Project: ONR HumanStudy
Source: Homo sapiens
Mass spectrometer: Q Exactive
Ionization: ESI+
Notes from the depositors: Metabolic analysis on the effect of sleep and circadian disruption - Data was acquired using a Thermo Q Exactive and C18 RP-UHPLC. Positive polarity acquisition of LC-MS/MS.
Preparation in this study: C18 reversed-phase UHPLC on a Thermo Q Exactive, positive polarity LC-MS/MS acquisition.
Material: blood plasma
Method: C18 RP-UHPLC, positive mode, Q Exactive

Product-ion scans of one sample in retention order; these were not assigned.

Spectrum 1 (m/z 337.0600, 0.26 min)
peak_list = {80.948: 55, 82.945: 41, 90.977: 15, 96.922: 96, 132.003: 15, 135.003: 10, 140.068: 32, 160.034: 12, 162.050: 18, 164.930: 11, 203.077: 13, 204.024: 26, 279.055: 14, 337.061: 100}

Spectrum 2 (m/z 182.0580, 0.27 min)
peak_list = {100.112: 2, 125.021: 14, 136.076: 1, 140.068: 1, 182.058: 100}

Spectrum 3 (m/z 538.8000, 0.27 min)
peak_list = {80.948: 37, 82.945: 21, 90.976: 20, 96.922: 61, 98.919: 32, 112.896: 100, 114.893: 38, 160.034: 22, 162.050: 17, 191.043: 11, 216.922: 25, 218.919: 19, 359.043: 50, 403.007: 20}

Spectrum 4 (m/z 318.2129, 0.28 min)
peak_list = {80.948: 73, 82.945: 10, 134.019: 7, 135.003: 17, 136.048: 4, 138.906: 15, 140.068: 15, 144.102: 100, 145.105: 8, 164.930: 7, 175.119: 26, 191.040: 7, 203.053: 58, 204.056: 4}

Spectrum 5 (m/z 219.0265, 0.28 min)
peak_list = {80.948: 10, 82.945: 100, 85.028: 22, 90.977: 38, 144.102: 68, 145.105: 6, 159.051: 7, 159.065: 3, 160.034: 18, 162.050: 68, 172.952: 4, 177.061: 11, 203.054: 4, 219.026: 4}

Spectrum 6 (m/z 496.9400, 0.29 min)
peak_list = {80.948: 31, 82.945: 16, 96.922: 7, 112.896: 9, 135.003: 6, 191.040: 5, 198.862: 6, 199.990: 4, 207.014: 8, 381.023: 17, 403.007: 100, 404.010: 10, 460.966: 23, 462.964: 5}

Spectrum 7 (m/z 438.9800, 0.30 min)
peak_list = {62.982: 3, 80.948: 9, 82.945: 2, 96.922: 3, 112.896: 3, 135.003: 3, 154.969: 3, 199.991: 5, 207.014: 3, 255.032: 2, 381.024: 13, 403.007: 100, 404.010: 11}

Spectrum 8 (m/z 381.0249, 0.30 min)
peak_list = {62.982: 11, 80.948: 31, 82.945: 16, 135.003: 8, 162.050: 6, 164.930: 16, 191.040: 7, 199.991: 49, 203.053: 100, 207.014: 8, 255.032: 15, 323.020: 13, 337.035: 10, 381.025: 85}

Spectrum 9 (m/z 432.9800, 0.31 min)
peak_list = {80.948: 5, 82.945: 2, 112.897: 2, 135.003: 7, 204.025: 2, 215.964: 2, 337.061: 20, 359.043: 6, 375.016: 3, 396.999: 100, 398.002: 11, 398.998: 6}

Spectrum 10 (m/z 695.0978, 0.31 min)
peak_list = {112.896: 12, 114.893: 6, 199.991: 8, 204.024: 13, 269.048: 24, 287.057: 10, 315.079: 44, 316.083: 6, 337.061: 58, 338.064: 7, 359.043: 100, 360.046: 13, 403.008: 25, 695.096: 12}

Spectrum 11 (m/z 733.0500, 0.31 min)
peak_list = {112.896: 32, 114.893: 15, 199.993: 10, 203.053: 11, 269.049: 13, 315.079: 100, 316.087: 9, 337.064: 14, 353.036: 19, 359.045: 19, 375.018: 21, 396.998: 32, 403.007: 12, 733.055: 12}

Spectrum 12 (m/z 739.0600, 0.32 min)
peak_list = {96.923: 13, 112.896: 30, 199.991: 29, 203.056: 14, 255.036: 5, 269.051: 13, 315.079: 100, 331.059: 13, 337.066: 5, 353.041: 11, 359.050: 13, 381.026: 28, 403.007: 59, 404.015: 8}
